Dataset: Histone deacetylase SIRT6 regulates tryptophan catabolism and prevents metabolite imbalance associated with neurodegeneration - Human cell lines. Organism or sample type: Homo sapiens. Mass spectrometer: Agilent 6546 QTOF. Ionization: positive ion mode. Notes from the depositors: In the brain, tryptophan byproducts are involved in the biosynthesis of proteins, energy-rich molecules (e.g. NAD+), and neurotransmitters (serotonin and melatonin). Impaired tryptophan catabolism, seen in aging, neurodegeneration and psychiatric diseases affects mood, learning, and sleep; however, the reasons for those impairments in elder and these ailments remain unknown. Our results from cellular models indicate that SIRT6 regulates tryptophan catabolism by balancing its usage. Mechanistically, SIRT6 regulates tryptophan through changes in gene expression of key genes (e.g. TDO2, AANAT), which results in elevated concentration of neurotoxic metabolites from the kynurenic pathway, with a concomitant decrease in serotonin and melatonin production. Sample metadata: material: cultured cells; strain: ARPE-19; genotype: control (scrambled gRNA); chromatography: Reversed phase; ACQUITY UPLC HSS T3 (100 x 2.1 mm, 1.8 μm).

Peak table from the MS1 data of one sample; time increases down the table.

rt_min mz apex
1.14 102.617 4.4e4
1.14 94.103 2.1e4
1.16 263.244 5.1e4
1.16 85.088 5.0e4
1.16 58.065 3.5e4
1.18 109.597 1.2e5
1.18 129.138 9.9e4
1.18 112.112 4.6e4
1.18 172.181 3.5e4
1.18 79.586 3.3e4
1.18 86.594 3.1e4
1.18 168.444 2.0e4
1.20 300.645 1.3e5
1.20 291.639 4.7e4
1.20 355.974 3.4e4
1.20 335.460 2.9e4
1.20 101.083 2.5e4
1.20 332.971 1.8e4
1.23 141.006 6.3e4
1.23 354.129 4.5e4
1.23 339.086 4.1e4
1.23 337.089 3.6e4
1.23 301.112 3.0e4
1.23 143.003 2.7e4
1.23 97.968 2.6e4
1.23 303.109 2.5e4
1.23 377.131 1.8e4
1.23 98.034 1.8e4
1.23 140.961 1.7e4
1.25 77.993 1.5e5
1.25 82.537 1.4e5
1.25 153.948 1.1e5
1.25 194.975 1.1e5
1.25 304.959 1.0e5
1.25 93.504 9.0e4
1.25 267.928 8.1e4
1.25 296.965 5.9e4
1.25 72.990 5.9e4
1.25 94.502 5.6e4
1.25 50.988 5.6e4
1.25 308.955 4.8e4
1.25 70.979 4.4e4
1.25 95.502 4.1e4
1.25 96.011 3.3e4
1.25 115.983 3.2e4
1.25 170.041 3.2e4
1.25 83.036 3.1e4
1.25 183.987 2.9e4
1.25 82.039 2.7e4
1.25 83.536 2.6e4
1.25 244.055 2.5e4
1.25 74.988 2.5e4
1.25 78.994 2.4e4
1.25 111.508 2.1e4
1.25 254.986 2.0e4
1.25 116.982 2.0e4
1.25 132.998 2.0e4
1.25 246.052 1.9e4
1.25 146.497 1.8e4
1.25 105.963 1.8e4
1.25 150.494 1.7e4
1.25 170.047 1.7e4
1.25 130.979 1.7e4
1.27 66.019 1.5e5
1.27 156.014 1.3e5
1.27 110.509 9.8e4
1.27 182.962 8.5e4
1.27 337.969 7.9e4
1.27 62.024 7.8e4
1.27 131.022 7.8e4
1.27 86.096 7.6e4
1.27 169.046 7.4e4
1.27 102.034 7.2e4
1.27 131.521 6.9e4
1.27 309.974 6.7e4
1.27 117.997 6.7e4
1.27 241.999 6.7e4
1.27 51.985 6.6e4
1.27 251.160 6.5e4
1.27 67.021 6.1e4
1.27 423.954 6.0e4
1.27 268.947 5.6e4
1.27 82.014 5.4e4
1.27 338.969 4.8e4
1.27 129.980 4.1e4
1.27 339.967 4.0e4
1.27 69.983 3.9e4
1.27 198.940 3.9e4
1.27 83.517 3.6e4
1.27 425.952 3.6e4
1.27 424.955 3.6e4
1.27 192.061 3.5e4
1.27 382.927 3.5e4
1.27 138.510 3.5e4
1.27 93.011 3.4e4
1.27 114.987 3.4e4
1.27 353.946 3.0e4
1.27 310.975 2.9e4
1.27 270.945 2.9e4
1.27 280.979 2.8e4
